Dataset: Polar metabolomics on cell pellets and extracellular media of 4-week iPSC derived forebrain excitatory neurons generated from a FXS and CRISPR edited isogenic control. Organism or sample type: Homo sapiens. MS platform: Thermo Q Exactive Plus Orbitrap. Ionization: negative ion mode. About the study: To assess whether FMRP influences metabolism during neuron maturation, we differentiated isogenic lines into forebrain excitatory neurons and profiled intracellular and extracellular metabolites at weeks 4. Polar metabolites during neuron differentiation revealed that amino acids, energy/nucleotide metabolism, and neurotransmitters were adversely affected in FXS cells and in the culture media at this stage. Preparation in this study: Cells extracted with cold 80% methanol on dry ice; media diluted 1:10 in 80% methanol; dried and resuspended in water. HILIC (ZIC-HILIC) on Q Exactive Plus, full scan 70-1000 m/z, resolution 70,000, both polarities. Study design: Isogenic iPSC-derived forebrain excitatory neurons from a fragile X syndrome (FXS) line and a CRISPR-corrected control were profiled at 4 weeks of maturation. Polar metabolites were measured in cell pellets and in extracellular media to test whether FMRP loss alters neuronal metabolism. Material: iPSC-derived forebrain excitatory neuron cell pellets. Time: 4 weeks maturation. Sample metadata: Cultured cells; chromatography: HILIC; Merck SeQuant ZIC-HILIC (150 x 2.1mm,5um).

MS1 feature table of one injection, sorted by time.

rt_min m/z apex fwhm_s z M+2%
7.40 211.973 2.4e5 6 - -
7.40 244.023 2.3e5 6 - -
7.40 243.045 2.0e5 5 - -
7.40 328.169 1.3e5 7 1 44
7.40 213.971 1.2e5 6 - -
7.40 275.054 1.2e5 15 - -
7.40 219.034 1.1e5 16 - -
7.40 212.928 9.2e4 6 - -
7.40 343.004 5.5e4 6 - -
7.41 262.996 1.3e5 5 - -
7.43 162.838 4.9e5 26 - -
7.43 132.867 4.4e5 39 - -
7.43 167.836 2.7e5 7 - -
7.43 134.864 2.5e5 42 - -
7.43 260.998 1.5e5 4 - -
7.43 381.085 1.3e5 9 - -
7.43 294.179 1.3e5 30 - -
7.43 156.066 1.3e5 68 - -
7.43 192.023 1.2e5 36 - -
7.43 245.007 1.2e5 7 - -
7.43 143.034 1.1e5 9 - -
7.43 197.093 9.5e4 14 - -
7.43 170.081 9.1e4 21 - -
7.43 329.153 9.0e4 7 1 46
7.43 246.020 6.6e4 7 - -
7.43 137.023 6.6e4 10 - -
7.43 370.141 3.0e5 7 - -
7.45 177.077 2.5e5 30 - -
7.45 114.018 2.1e5 33 - -
7.45 187.097 1.6e5 40 - -
7.45 96.055 1.5e5 47 - -
7.45 164.835 1.4e5 6 - -
7.45 136.862 1.1e5 39 - -
7.45 225.089 1.1e5 5 - -
7.45 162.055 6.5e4 7 - -
7.45 353.014 5.9e4 6 - -
7.45 282.111 5.4e4 4 - -
7.46 272.944 5.9e4 7 - -
7.46 270.946 5.6e4 6 - -
7.48 136.051 4.8e5 14 - -
7.48 199.804 3.4e5 7 - -
7.48 292.073 3.1e5 9 1 -
7.48 160.051 1.7e5 11 - -
7.48 164.046 1.3e5 27 - -
7.48 119.024 1.3e5 13 - -
7.48 210.078 1.2e5 26 - -
7.48 183.067 1.2e5 13 - -
7.48 160.061 1.1e5 24 - -
7.48 212.094 1.0e5 13 - -
7.48 156.056 9.9e4 11 - -
7.48 174.078 9.1e4 14 - -
7.48 203.093 8.1e4 10 - -
7.48 176.046 7.7e4 9 - -
7.48 218.104 7.6e4 9 - -
7.48 113.060 6.9e4 10 - -
7.48 158.072 6.8e4 11 - -
7.50 295.056 1.0e5 10 1 -
7.50 366.057 8.6e4 7 - -
7.50 178.050 8.2e4 19 - -
7.50 174.067 8.1e4 10 - -
7.50 238.109 6.7e4 16 - -
7.50 158.035 5.6e4 9 - -
7.52 178.006 2.4e5 13 - -
7.52 216.089 1.4e5 11 - -
7.52 151.039 6.4e4 13 - -
7.52 97.028 6.3e4 11 - -
7.53 281.073 6.0e4 9 - -
7.55 72.008 5.1e5 6 - -
7.55 217.030 2.5e5 17 - -
7.55 144.056 2.0e5 16 - -
7.55 170.996 1.4e5 37 - -
7.55 114.018 1.4e5 6 - -
7.55 201.077 1.3e5 20 - -
7.55 294.070 1.2e5 14 - -
7.55 176.071 1.1e5 30 - -
7.55 100.984 1.1e5 13 - -
7.55 317.050 8.5e4 7 - -
7.55 369.121 7.3e4 24 - -
7.55 433.113 5.6e4 9 - -
7.55 161.008 5.4e4 7 - -
7.55 240.089 5.3e4 6 - -
7.55 385.116 2.1e5 13 1 -
7.55 394.115 6.1e4 10 - -
7.57 254.015 2.6e5 14 - -
7.57 166.061 1.4e5 21 - -
7.57 265.148 1.3e5 14 1 -
7.57 103.998 1.0e5 53 - -
7.57 328.125 1.0e5 7 - -
7.57 318.013 8.9e4 10 - -
7.57 164.115 8.4e4 56 - -
7.57 146.054 8.4e4 6 - -
7.57 384.120 6.9e4 11 - -
7.57 158.126 6.7e4 14 - -
7.57 126.019 6.7e4 7 - -
7.57 329.006 6.2e4 6 - -
7.58 400.131 1.3e5 7 1 -
7.58 241.084 6.0e4 20 - -
7.59 292.017 4.6e5 11 - -
7.59 108.019 2.5e5 24 - -
7.59 307.120 2.1e5 11 - -
